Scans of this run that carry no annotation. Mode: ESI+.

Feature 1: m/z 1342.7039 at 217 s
495.4194 [0.07]
551.5670 [0.09]
607.4597 [0.15]
663.4986 [1.00]
680.4924 [0.16]
1325.1201 [0.11]
1325.7513 [0.88]

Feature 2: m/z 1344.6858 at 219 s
495.4614 [0.06]
551.4588 [0.09]
607.4146 [0.17]
608.4224 [0.05]
663.5242 [1.00]
664.5400 [0.30]
680.3225 [0.22]
681.3491 [0.06]
1325.6089 [0.83]
1326.6390 [0.54]

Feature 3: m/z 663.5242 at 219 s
551.4166 [0.19]
552.4657 [0.05]
607.4667 [1.00]
608.5817 [0.26]

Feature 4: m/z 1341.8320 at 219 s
607.6845 [0.04]
663.6548 [0.10]
675.7567 [0.71]
676.8109 [1.00]
677.8193 [0.37]
678.8198 [0.12]
685.4744 [0.18]
686.5090 [0.23]
687.6288 [0.06]
1325.5862 [0.16]
1339.2966 [0.07]
1340.2531 [0.07]

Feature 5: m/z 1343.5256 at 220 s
495.4449 [0.06]
551.3878 [0.09]
607.5128 [0.18]
663.5485 [1.00]
680.2657 [0.22]
1325.7062 [0.99]
1326.7850 [0.05]

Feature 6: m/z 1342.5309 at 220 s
495.4230 [0.06]
551.4983 [0.09]
607.5822 [0.16]
663.5611 [0.92]
676.7459 [0.05]
677.7827 [0.06]
680.3193 [0.17]
1325.5878 [1.00]

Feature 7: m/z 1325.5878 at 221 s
439.3960 [0.05]
495.4535 [0.24]
551.4863 [0.25]
607.4375 [0.35]
663.4601 [1.00]

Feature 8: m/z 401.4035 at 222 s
99.0834 [0.13]
121.0208 [1.00]
122.0890 [0.11]
123.1305 [0.10]
399.3017 [0.39]

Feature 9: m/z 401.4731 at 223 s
102.9700 [0.09]
121.1159 [1.00]
122.1476 [0.15]
123.0980 [0.18]
321.1830 [0.05]
399.4176 [0.96]

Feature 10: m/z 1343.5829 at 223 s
495.4060 [0.07]
551.4134 [0.09]
607.4909 [0.17]
663.5591 [1.00]
664.6208 [0.05]
680.4193 [0.21]
1325.5992 [0.99]
1326.7045 [0.09]

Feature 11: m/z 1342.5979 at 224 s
495.3579 [0.06]
551.5458 [0.06]
607.4822 [0.14]
663.5573 [0.94]
676.8023 [0.10]
677.8464 [0.10]
678.7474 [0.06]
680.1173 [0.16]
1325.6428 [1.00]
1340.1676 [0.05]

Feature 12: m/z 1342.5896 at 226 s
495.4116 [0.07]
551.4332 [0.06]
607.5375 [0.18]
663.5632 [1.00]
676.8837 [0.10]
677.6818 [0.15]
678.6628 [0.11]
679.8498 [0.18]
680.5854 [0.14]
1324.9938 [0.15]
1325.6808 [0.92]
1340.1376 [0.07]

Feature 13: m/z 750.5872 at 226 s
283.2869 [0.07]
715.5187 [1.00]
716.5668 [0.31]
730.8757 [0.05]
731.6531 [0.10]
732.5822 [0.12]
733.6629 [0.23]
734.7748 [0.04]
747.7636 [0.06]

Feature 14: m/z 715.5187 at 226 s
187.1565 [0.71]
225.0663 [0.40]
226.9709 [0.65]
523.3790 [0.36]
529.5373 [0.81]
541.6318 [0.43]
565.5662 [0.65]
579.7128 [0.56]
591.6559 [0.49]
631.5341 [0.40]
633.6600 [0.78]
634.6338 [0.50]
659.6086 [0.38]
697.6417 [1.00]

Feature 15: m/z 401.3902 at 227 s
85.0874 [0.07]
105.0837 [0.05]
121.0911 [1.00]
123.1000 [0.21]
168.8081 [0.06]
399.4667 [0.64]

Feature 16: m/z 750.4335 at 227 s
283.3203 [0.06]
715.6437 [1.00]
716.6431 [0.22]
730.8273 [0.05]
731.7443 [0.11]
732.6387 [0.14]
733.5858 [0.22]
747.6461 [0.07]
748.6990 [0.04]

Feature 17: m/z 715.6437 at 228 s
187.2351 [0.55]
227.1811 [0.72]
257.1966 [0.46]
265.2478 [0.59]
291.3109 [0.51]
529.6078 [0.69]
541.6815 [0.58]
565.5755 [0.66]
579.4929 [0.45]
591.5849 [0.82]
605.4124 [0.56]
633.5215 [0.93]
659.7259 [0.48]
697.5900 [1.00]

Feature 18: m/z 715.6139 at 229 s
187.1666 [0.84]
225.1662 [1.00]
227.1527 [0.87]
265.1812 [0.41]
317.3130 [0.49]
529.5643 [0.73]
541.6068 [0.50]
565.4858 [0.46]
579.5778 [0.43]
591.5484 [0.51]
633.5585 [0.60]
697.6554 [0.66]
698.6066 [0.39]
713.7236 [0.56]

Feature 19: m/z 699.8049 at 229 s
401.4143 [1.00]
402.4570 [0.22]
419.3974 [0.10]

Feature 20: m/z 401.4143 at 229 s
99.0571 [0.05]
121.0786 [1.00]
399.4799 [0.51]

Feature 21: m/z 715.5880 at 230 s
187.2080 [0.94]
225.1525 [1.00]
227.2614 [0.89]
265.2408 [0.55]
317.2517 [0.74]
359.2914 [0.55]
523.6082 [0.61]
529.5284 [0.76]
541.5836 [0.55]
565.5363 [0.57]
591.6794 [0.74]
633.5641 [0.70]
697.6454 [0.96]
713.6857 [0.66]

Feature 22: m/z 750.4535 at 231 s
715.6224 [1.00]
716.6813 [0.25]
730.8799 [0.04]
731.7836 [0.11]
732.6992 [0.14]
733.6174 [0.17]
747.7316 [0.08]

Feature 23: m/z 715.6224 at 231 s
187.2101 [0.79]
227.1620 [0.53]
293.2799 [0.38]
523.5144 [0.57]
529.5943 [0.50]
541.6630 [0.52]
563.5044 [0.43]
565.4625 [1.00]
577.5970 [0.56]
579.5443 [0.62]
591.4368 [0.43]
605.4681 [0.40]
633.6392 [0.99]
697.6420 [0.91]

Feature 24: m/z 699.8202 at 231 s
401.4574 [1.00]
402.4145 [0.22]
419.4809 [0.10]

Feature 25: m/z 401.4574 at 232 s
105.1400 [0.04]
121.0881 [0.80]
123.1102 [0.08]
399.3994 [1.00]

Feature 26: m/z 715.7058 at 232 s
187.1617 [0.63]
225.1189 [0.82]
227.1857 [0.74]
265.1605 [0.40]
317.1991 [1.00]
359.2517 [0.55]
523.5281 [0.35]
529.4622 [0.54]
541.5357 [0.34]
565.6171 [0.43]
591.6137 [0.39]
633.6032 [0.60]
659.5106 [0.37]
697.6414 [0.61]

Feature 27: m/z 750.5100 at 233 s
283.3257 [0.05]
715.6157 [1.00]
716.7249 [0.28]
730.8210 [0.06]
731.8128 [0.12]
732.7921 [0.16]
733.6639 [0.18]
747.7228 [0.11]
748.6716 [0.04]

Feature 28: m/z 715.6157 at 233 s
225.2131 [0.49]
227.2382 [0.52]
265.2957 [0.79]
291.2787 [0.44]
529.6074 [0.78]
537.6931 [0.32]
541.3936 [0.40]
565.6382 [0.62]
577.5621 [0.38]
591.4697 [0.44]
605.5327 [0.33]
633.7133 [0.70]
697.4974 [1.00]
700.7537 [0.54]

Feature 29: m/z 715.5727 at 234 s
187.2092 [0.51]
225.2202 [0.63]
227.2827 [0.50]
317.3690 [1.00]
359.2246 [0.69]
415.3105 [0.29]
523.5695 [0.26]
529.6643 [0.44]
541.5447 [0.31]
551.5279 [0.34]
633.7159 [0.50]
697.6945 [0.54]
698.7059 [0.27]
713.7098 [0.34]

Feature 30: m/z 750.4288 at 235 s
187.2093 [0.04]
283.3422 [0.05]
715.5967 [1.00]
716.5881 [0.28]
729.6581 [0.04]
730.6696 [0.06]
731.5896 [0.14]
732.5852 [0.14]
733.6366 [0.19]
747.7184 [0.16]
748.7881 [0.06]

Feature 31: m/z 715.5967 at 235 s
187.1535 [0.57]
225.1457 [0.56]
227.2642 [0.54]
265.2510 [0.57]
293.2109 [0.49]
523.3593 [0.42]
529.6442 [0.64]
541.5644 [0.66]
563.5445 [0.52]
565.6324 [0.44]
591.6046 [0.49]
631.6556 [0.66]
633.5743 [0.60]
697.5900 [1.00]

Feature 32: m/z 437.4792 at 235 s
201.2533 [0.31]
239.1917 [0.25]
243.2891 [0.15]
377.3986 [0.30]
389.4416 [0.35]
390.4344 [0.13]
391.4310 [0.61]
393.3518 [0.14]
401.1796 [0.14]
417.3935 [0.71]
418.4126 [0.73]
420.5179 [0.50]
421.4564 [0.73]
435.3521 [1.00]

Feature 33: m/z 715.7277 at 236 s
187.1339 [0.35]
225.1627 [0.53]
227.1884 [0.42]
265.2657 [0.24]
317.2939 [1.00]
359.3737 [0.71]
529.5734 [0.34]
541.6178 [0.30]
551.5526 [0.24]
565.5858 [0.26]
591.4918 [0.31]
633.5554 [0.56]
697.6959 [0.39]
713.6408 [0.32]

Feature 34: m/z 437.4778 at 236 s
201.2505 [0.21]
239.0928 [0.23]
349.2770 [0.11]
375.4072 [0.20]
377.4554 [0.28]
389.3965 [0.14]
392.7231 [0.18]
401.3172 [0.14]
417.4738 [0.48]
418.5062 [0.40]
419.4791 [1.00]
420.4004 [0.33]
421.3559 [0.37]
435.3830 [0.63]

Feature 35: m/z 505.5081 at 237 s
221.1793 [0.07]
281.1739 [0.43]
282.1401 [0.15]
283.2352 [0.08]
298.9393 [0.15]
369.3130 [0.06]
415.2332 [0.07]
447.3604 [0.46]
485.6875 [0.28]
486.5208 [0.34]
487.4637 [0.56]
488.4373 [0.23]
489.2703 [0.28]
503.4916 [1.00]

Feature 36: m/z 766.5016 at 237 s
251.2185 [0.13]
713.7949 [0.28]
714.9308 [0.12]
715.6613 [0.34]
716.5888 [0.12]
729.6626 [0.11]
731.5421 [1.00]
732.6472 [0.25]
746.8798 [0.13]
747.7953 [0.29]
748.8170 [0.32]
749.6172 [0.59]
750.6793 [0.17]
763.6959 [0.29]

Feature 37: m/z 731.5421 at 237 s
175.2248 [0.18]
187.1968 [0.26]
281.3438 [0.23]
455.4680 [0.14]
471.3118 [0.18]
537.6038 [0.17]
571.3658 [0.15]
579.4537 [0.28]
602.7729 [0.15]
607.5660 [0.21]
689.7429 [0.31]
695.5702 [0.15]
713.6116 [1.00]
714.6725 [0.20]

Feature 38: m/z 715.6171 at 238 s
187.1158 [0.37]
225.1524 [0.45]
227.1758 [0.50]
317.1973 [1.00]
359.2749 [0.90]
523.5347 [0.25]
529.6025 [0.36]
541.6140 [0.28]
551.6043 [0.28]
565.5241 [0.27]
591.6414 [0.31]
633.6566 [0.35]
697.5767 [0.41]
713.7008 [0.29]

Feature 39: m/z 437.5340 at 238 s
201.2450 [0.17]
217.1653 [0.15]
227.1691 [0.13]
241.2412 [0.15]
243.2448 [0.24]
375.2314 [0.12]
379.3446 [0.14]
392.4675 [0.13]
417.4925 [0.45]
418.4377 [0.24]
419.4294 [1.00]
420.4630 [0.31]
421.3930 [0.60]
435.4248 [0.91]

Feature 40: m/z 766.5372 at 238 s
187.2200 [0.13]
713.5523 [0.35]
715.5786 [0.37]
716.7354 [0.14]
729.6096 [0.12]
731.6826 [1.00]
732.7136 [0.22]
746.8904 [0.13]
747.7111 [0.27]
748.6019 [0.27]
749.6272 [0.82]
750.6793 [0.22]
763.7352 [0.29]
764.7186 [0.16]

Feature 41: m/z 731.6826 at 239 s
445.5192 [0.14]
475.5756 [0.13]
488.6954 [0.11]
529.7828 [0.11]
539.3369 [0.14]
543.5563 [0.12]
545.5788 [0.20]
553.7189 [0.18]
603.5894 [0.17]
675.6245 [0.12]
711.8621 [0.11]
713.5705 [1.00]
714.7476 [0.15]
729.6805 [0.14]

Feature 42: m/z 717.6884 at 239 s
187.2208 [0.30]
225.2581 [0.32]
227.2172 [0.34]
317.2540 [0.77]
318.3057 [0.17]
319.2631 [0.17]
359.2926 [0.51]
497.5002 [0.17]
529.5494 [0.19]
565.4715 [0.18]
591.3969 [0.20]
633.5253 [0.19]
697.6251 [0.17]
715.6074 [1.00]

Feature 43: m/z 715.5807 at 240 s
187.0731 [0.38]
225.1689 [0.58]
227.1531 [0.47]
317.2846 [1.00]
359.3816 [0.80]
523.3911 [0.36]
529.5745 [0.37]
541.6714 [0.26]
565.3519 [0.32]
579.5405 [0.27]
591.5458 [0.41]
633.4996 [0.46]
697.6750 [0.37]
713.6297 [0.28]

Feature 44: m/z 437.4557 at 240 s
123.1338 [0.12]
239.2755 [0.12]
243.2860 [0.15]
281.3032 [0.07]
375.3255 [0.11]
377.4393 [0.34]
389.4514 [0.09]
392.4798 [0.10]
402.8358 [0.10]
417.4476 [0.49]
418.4312 [0.34]
420.4104 [0.33]
421.3759 [0.42]
435.4953 [1.00]

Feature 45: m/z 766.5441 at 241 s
187.1783 [0.16]
251.1850 [0.15]
713.6400 [0.36]
715.6498 [0.32]
716.6015 [0.14]
730.8266 [0.13]
731.5668 [1.00]
732.6656 [0.24]
747.6996 [0.28]
748.7409 [0.33]
749.6479 [0.77]
750.6075 [0.31]
763.7556 [0.32]
764.6453 [0.11]

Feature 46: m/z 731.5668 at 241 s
173.2105 [0.16]
217.1493 [0.11]
245.2047 [0.13]
357.3020 [0.08]
393.3989 [0.08]
489.2124 [0.09]
490.2570 [0.11]
491.8915 [0.08]
525.6281 [0.10]
581.1583 [0.09]
649.6740 [0.18]
675.4225 [0.08]
711.7799 [0.08]
713.7025 [1.00]

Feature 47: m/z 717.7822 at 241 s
187.2379 [0.25]
225.1221 [0.27]
227.2435 [0.35]
279.1870 [0.15]
317.2356 [0.71]
318.2392 [0.18]
359.2244 [0.50]
529.5830 [0.18]
541.5814 [0.16]
591.5433 [0.17]
633.6483 [0.21]
697.5228 [0.15]
698.5475 [0.14]
715.7138 [1.00]

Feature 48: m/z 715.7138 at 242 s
203.1633 [0.05]
227.1825 [0.07]
381.3922 [0.08]
443.3292 [0.05]
509.4107 [0.06]
529.6976 [0.07]
541.7607 [0.07]
545.3908 [0.08]
577.6402 [0.05]
592.6772 [0.05]
606.5067 [0.04]
635.8459 [0.13]
679.5561 [0.04]
715.7209 [1.00]

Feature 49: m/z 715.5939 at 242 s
187.2273 [0.34]
225.1081 [0.58]
227.1787 [0.51]
317.2522 [1.00]
359.2549 [0.68]
523.5441 [0.25]
529.5875 [0.35]
541.4296 [0.26]
551.5457 [0.28]
565.5778 [0.27]
591.6443 [0.32]
633.6817 [0.49]
697.6065 [0.40]
713.7018 [0.30]

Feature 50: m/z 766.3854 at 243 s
251.2105 [0.17]
713.6345 [0.44]
714.8885 [0.13]
715.6705 [0.35]
729.6281 [0.14]
731.0004 [0.20]
731.6227 [1.00]
732.5731 [0.22]
746.8188 [0.20]
747.6758 [0.34]
748.7664 [0.34]
749.6481 [0.81]
750.7787 [0.25]
763.6915 [0.42]

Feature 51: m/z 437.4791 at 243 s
235.2410 [0.09]
255.3002 [0.07]
337.3999 [0.10]
375.3704 [0.12]
377.3637 [0.25]
389.3282 [0.09]
391.4050 [0.22]
417.4620 [0.26]
418.4626 [0.24]
419.4135 [0.71]
420.4501 [0.20]
421.4858 [0.29]
435.3931 [1.00]
437.4841 [0.64]

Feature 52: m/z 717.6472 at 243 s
187.2088 [0.32]
225.1417 [0.33]
227.1526 [0.31]
265.2753 [0.15]
317.2676 [0.57]
359.3208 [0.42]
523.4608 [0.16]
529.5806 [0.19]
541.5418 [0.18]
591.4925 [0.17]
605.3940 [0.18]
633.4611 [0.20]
697.6646 [0.18]
715.6541 [1.00]

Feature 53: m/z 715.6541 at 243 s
378.4159 [0.40]
389.6647 [0.35]
432.3774 [0.41]
473.5126 [0.62]
508.3021 [0.60]
509.4646 [0.83]
578.3068 [0.34]
589.5095 [0.95]
591.8024 [0.42]
605.5451 [1.00]
606.7021 [0.43]
651.7927 [0.43]
659.8433 [0.49]
697.8286 [0.36]

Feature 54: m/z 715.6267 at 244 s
187.1139 [0.59]
225.1974 [0.68]
227.0392 [0.87]
317.2998 [1.00]
359.3305 [0.55]
529.6094 [0.40]
541.6428 [0.33]
565.4673 [0.33]
579.5893 [0.30]
591.4995 [0.33]
605.4453 [0.35]
633.5544 [0.50]
697.6731 [0.41]
713.5927 [0.35]

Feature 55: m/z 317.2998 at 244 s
81.1057 [0.14]
171.1115 [0.14]
211.0860 [0.41]
237.1482 [1.00]
238.2701 [0.50]

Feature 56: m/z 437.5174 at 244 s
197.0695 [0.05]
199.1803 [0.05]
239.2860 [0.09]
243.2893 [0.08]
249.2999 [0.08]
283.3513 [0.05]
323.2853 [0.07]
375.3683 [0.08]
377.4035 [0.18]
395.4571 [0.05]
417.4347 [0.31]
419.3955 [0.59]
420.4610 [0.44]
435.4597 [1.00]

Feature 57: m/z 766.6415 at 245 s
187.1850 [0.14]
251.1111 [0.14]
713.5490 [0.45]
714.7797 [0.14]
715.6321 [0.28]
729.6338 [0.19]
731.6364 [1.00]
732.6726 [0.32]
747.7094 [0.42]
748.7340 [0.42]
749.6077 [0.82]
750.6201 [0.26]
763.6000 [0.24]
764.6651 [0.16]

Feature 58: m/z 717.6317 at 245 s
187.1076 [0.32]
225.2873 [0.30]
227.1901 [0.46]
317.2500 [0.54]
359.3346 [0.40]
497.4373 [0.18]
523.4129 [0.21]
529.6124 [0.18]
541.5496 [0.18]
565.5361 [0.17]
591.6031 [0.19]
633.5557 [0.21]
697.7325 [0.24]
715.6285 [1.00]

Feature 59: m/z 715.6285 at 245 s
187.1540 [0.43]
201.2452 [0.31]
221.2521 [0.26]
272.2826 [0.49]
357.3619 [0.35]
523.2578 [0.27]
527.5117 [0.28]
579.5600 [0.47]
591.5002 [0.44]
592.8839 [0.27]
605.5411 [1.00]
617.5821 [0.28]
673.7144 [0.41]
700.8697 [0.27]

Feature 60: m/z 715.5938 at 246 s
187.1195 [0.67]
225.2306 [0.64]
227.2015 [0.88]
317.3065 [1.00]
359.3249 [0.63]
523.5115 [0.36]
529.5064 [0.60]
541.5479 [0.53]
551.6140 [0.34]
565.6989 [0.43]
591.5139 [0.49]
633.6443 [0.46]
659.6747 [0.38]
697.6736 [0.51]

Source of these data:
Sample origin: Halalkaliarchaeum desulfuricum
Acquired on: LTQ XL
Preparation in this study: Freeze-dried biomass extracted by modified Bligh-Dyer, redissolved in hexane:isopropanol:water, analysed by normal-phase HPLC-ion trap MS (LTQ XL).
Run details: setting: hypersaline lake isolate; material: archaeal biomass lipid extract
Dataset: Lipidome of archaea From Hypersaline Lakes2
